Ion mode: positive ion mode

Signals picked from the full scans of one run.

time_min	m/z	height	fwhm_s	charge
3.81	636.064	2.2e1	4	-
3.81	634.561	1.9e1	3	-
3.81	111.020	2.6e1	4	-
3.81	112.016	1.1e1	9	-
3.82	114.970	1.5e1	5	-
3.84	727.197	5.0e1	2	-
3.84	111.016	3.4e1	19	-
3.84	115.962	1.2e1	7	-
3.86	319.026	9.1e0	5	-
3.87	634.052	5.1e1	2	-
3.87	406.162	3.6e1	5	-
3.87	207.134	2.1e1	3	-
3.87	600.598	1.5e1	4	2
3.88	605.118	9.1e0	8	-
3.90	588.134	2.3e1	3	-
3.91	618.058	2.3e1	4	-
3.91	169.050	1.8e1	2	-
3.92	112.953	1.1e1	5	-
3.92	385.123	4.9e1	5	1
3.93	449.100	7.0e1	3	-
3.93	665.056	5.8e1	4	-
3.93	209.146	4.3e1	3	-
3.94	610.146	4.9e1	3	-
3.94	614.444	1.7e1	4	-
3.95	141.954	2.7e1	6	-
3.95	114.967	1.0e1	4	-
3.95	102.012	9.4e0	6	-
3.97	111.015	3.0e1	9	-
3.97	117.937	9.1e0	4	-
3.97	100.506	1.1e1	7	-
3.98	128.950	4.2e1	19	-
3.99	158.001	1.8e1	4	-
4.01	726.009	3.1e1	3	-
4.02	130.967	3.8e1	9	-
4.02	111.021	2.4e1	7	-
4.03	443.143	1.3e1	3	-
4.03	432.989	1.1e1	2	-
4.04	652.802	5.8e1	2	2
4.06	619.058	6.0e1	4	-
4.06	1747.344	4.7e1	3	-
4.06	330.546	2.7e1	3	-
4.06	618.546	2.0e1	2	-
4.06	280.015	1.0e1	3	-
4.07	664.066	6.0e1	3	-
4.07	445.109	2.2e1	3	-
4.07	659.081	1.5e1	4	-
4.09	731.036	5.5e1	2	-
4.09	1068.118	2.2e1	2	-
4.09	478.554	2.1e1	3	-
4.09	293.062	2.1e1	3	-
4.09	708.057	2.0e1	4	-
4.10	481.972	1.5e1	3	-
4.11	611.146	6.7e1	5	-
4.11	111.016	1.7e1	3	-
4.12	169.047	2.1e1	3	-
4.13	471.080	2.1e1	3	-
4.13	100.508	9.1e0	4	-
4.14	145.925	1.5e1	6	-
4.15	445.110	1.6e1	3	-
4.15	114.967	1.1e1	4	-
4.16	619.068	4.1e1	3	-
4.16	566.947	2.6e1	3	-
4.16	618.564	1.2e1	4	-
4.17	1183.205	6.2e1	3	-
4.17	310.036	1.9e1	4	-
4.17	1747.360	1.4e1	3	-
4.20	181.046	6.0e1	3	-
4.23	177.051	3.1e1	3	-
4.23	115.963	1.1e1	4	-
4.24	112.013	1.5e1	10	-
4.25	610.260	1.6e1	4	-
4.26	141.957	3.7e1	18	-
4.26	100.504	9.1e0	5	-
4.27	128.952	4.3e1	9	-
4.29	633.112	3.1e1	3	-
4.29	690.090	1.0e1	3	-
4.30	1242.229	6.0e1	3	1
4.30	529.027	2.7e1	3	1
4.30	114.971	1.2e1	7	-
4.30	115.960	1.1e1	4	-
4.30	650.073	3.2e1	4	-
4.30	552.299	3.0e1	3	-
4.33	113.962	6.0e1	40	-
4.33	339.075	4.5e1	9	-
4.33	111.017	3.3e1	27	-
4.33	112.957	1.3e1	7	-
4.33	540.167	1.2e1	5	-
4.37	239.126	3.2e1	2	-
4.37	157.999	1.5e1	9	-
4.38	179.064	3.7e1	4	-
4.38	141.958	3.4e1	5	-
4.38	115.965	1.5e1	6	-
4.39	779.165	4.7e1	2	-
4.39	566.159	3.8e1	3	-
4.39	105.031	2.3e1	2	-
4.40	542.205	2.2e1	2	-
4.41	809.188	4.5e1	3	-
4.41	320.069	4.4e1	4	-
4.42	841.105	5.4e1	4	-
4.43	801.175	3.0e1	4	-
